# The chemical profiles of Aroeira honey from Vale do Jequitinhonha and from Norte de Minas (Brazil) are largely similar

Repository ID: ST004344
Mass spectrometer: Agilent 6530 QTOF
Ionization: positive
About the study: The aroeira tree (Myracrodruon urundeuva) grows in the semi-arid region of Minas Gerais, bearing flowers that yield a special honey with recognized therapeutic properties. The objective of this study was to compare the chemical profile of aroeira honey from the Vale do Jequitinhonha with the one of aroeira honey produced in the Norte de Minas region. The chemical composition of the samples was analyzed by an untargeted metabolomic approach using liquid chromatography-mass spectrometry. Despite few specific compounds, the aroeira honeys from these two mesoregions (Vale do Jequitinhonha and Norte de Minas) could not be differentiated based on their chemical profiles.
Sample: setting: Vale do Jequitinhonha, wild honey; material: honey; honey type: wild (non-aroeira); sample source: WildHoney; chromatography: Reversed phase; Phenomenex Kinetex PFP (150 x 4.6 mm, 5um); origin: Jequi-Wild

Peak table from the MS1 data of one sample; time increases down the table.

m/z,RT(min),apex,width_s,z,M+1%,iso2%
240.943,10.57,3.3e3,242,-,-,-
311.104,10.57,3.1e3,4,-,-,-
411.192,10.57,2.4e3,9,-,-,-
305.156,10.57,1.5e3,8,-,-,-
380.236,10.57,1.4e3,4,-,-,-
153.135,10.57,1.2e3,3,-,-,-
446.797,10.57,1.1e3,8,-,-,-
242.150,10.57,1.1e3,5,-,-,-
155.073,10.57,1.0e3,4,-,-,-
593.220,10.57,1.0e3,12,-,-,-
348.121,10.57,9.7e2,3,-,-,-
303.179,10.58,1.7e3,16,-,-,-
219.103,10.58,1.7e3,5,-,-,-
153.091,10.58,1.2e3,16,-,-,-
135.045,10.58,1.1e3,6,-,-,-
393.209,10.58,9.3e2,13,-,-,-
383.147,10.59,2.0e3,6,1,37,-
186.149,10.59,1.4e3,4,-,-,-
181.079,10.59,1.1e3,4,-,-,-
122.130,10.59,9.9e2,7,-,-,-
193.143,10.59,9.5e2,4,-,-,-
173.082,10.60,2.4e3,6,-,-,-
149.062,10.60,1.9e3,5,-,-,-
111.045,10.60,1.8e3,12,-,-,-
273.096,10.60,1.0e3,8,-,-,-
232.064,10.60,9.1e2,8,-,-,-
136.078,10.60,8.9e2,5,-,-,-
333.169,10.60,3.2e3,3,-,-,-
217.107,10.60,2.0e3,10,-,-,-
449.175,10.60,1.4e3,4,-,-,-
242.147,10.60,9.6e2,4,-,-,-
249.147,10.61,1.5e3,6,-,-,-
151.112,10.61,1.2e3,21,-,-,-
120.954,10.61,1.1e3,24,-,-,-
313.179,10.61,1.1e3,4,-,-,-
100.957,10.62,2.3e3,15,-,-,-
399.142,10.62,1.5e3,5,-,-,-
223.134,10.62,1.1e3,6,-,-,-
128.142,10.62,9.8e2,6,-,-,-
369.065,10.62,9.7e2,13,-,-,-
234.149,10.63,1.1e3,16,-,-,-
333.162,10.64,3.0e3,5,-,-,-
460.275,10.64,1.9e3,4,-,-,-
264.127,10.64,1.4e3,4,-,-,-
388.129,10.64,1.3e3,12,-,-,-
306.135,10.64,1.1e3,4,-,-,-
347.160,10.64,9.7e2,3,-,-,-
207.034,10.64,9.3e2,4,-,-,-
181.075,10.64,9.0e2,3,-,-,-
109.029,10.65,2.6e3,9,-,-,-
411.196,10.65,2.1e3,10,-,-,-
517.227,10.65,1.6e3,6,-,-,-
123.081,10.65,1.4e3,12,-,-,-
114.067,10.65,9.4e2,5,-,-,-
431.180,10.65,8.7e2,6,-,-,-
109.074,10.66,1.6e3,10,-,-,-
136.113,10.66,1.4e3,8,-,-,-
207.135,10.66,1.3e3,5,-,-,-
110.072,10.66,1.3e3,28,-,-,-
232.061,10.66,1.2e3,5,-,-,-
348.124,10.66,9.5e2,7,-,-,-
349.184,10.66,9.0e2,4,-,-,-
327.143,10.66,2.4e3,5,-,-,-
149.058,10.66,1.9e3,4,-,-,-
401.116,10.66,1.8e3,3,-,-,-
170.996,10.66,1.3e3,10,-,-,-
357.179,10.66,1.0e3,14,-,-,-
216.980,10.66,1.0e3,22,-,-,-
201.122,10.67,1.5e3,9,-,-,-
393.295,10.67,1.4e3,4,-,-,-
169.125,10.67,1.1e3,3,-,-,-
237.113,10.67,1.0e3,9,-,-,-
346.154,10.67,9.2e2,5,-,-,-
194.121,10.67,8.8e2,13,-,-,-
159.083,10.68,9.2e2,4,-,-,-
163.041,10.68,8.8e2,17,-,-,-
547.201,10.69,2.2e3,21,-,-,-
269.130,10.69,1.9e3,5,-,-,-
350.107,10.69,1.1e3,12,-,-,-
353.302,10.69,9.4e2,7,-,-,-
205.087,10.69,9.1e2,6,-,-,-
123.119,10.69,9.0e2,6,-,-,-
407.127,10.70,1.1e3,6,-,-,-
382.151,10.70,1.0e3,12,-,-,-
394.199,10.70,1.0e3,4,-,-,-
116.932,10.71,1.4e3,10,-,-,-
167.068,10.71,1.3e3,5,-,-,-
296.150,10.71,1.3e3,4,-,-,-
119.049,10.71,1.2e3,5,-,-,-
273.184,10.71,9.9e2,7,-,-,-
289.129,10.71,1.0e3,4,-,-,-
204.980,10.71,1.0e3,14,-,-,-
287.142,10.71,9.7e2,4,-,-,-
361.144,10.71,9.6e2,4,-,-,-
255.083,10.71,9.4e2,6,-,-,-
147.045,10.72,1.7e3,5,-,-,-
119.050,10.72,1.4e3,3,-,-,-
268.116,10.72,1.3e3,11,-,-,-
564.360,10.72,1.3e3,4,-,-,-
318.159,10.72,1.2e3,10,-,-,-
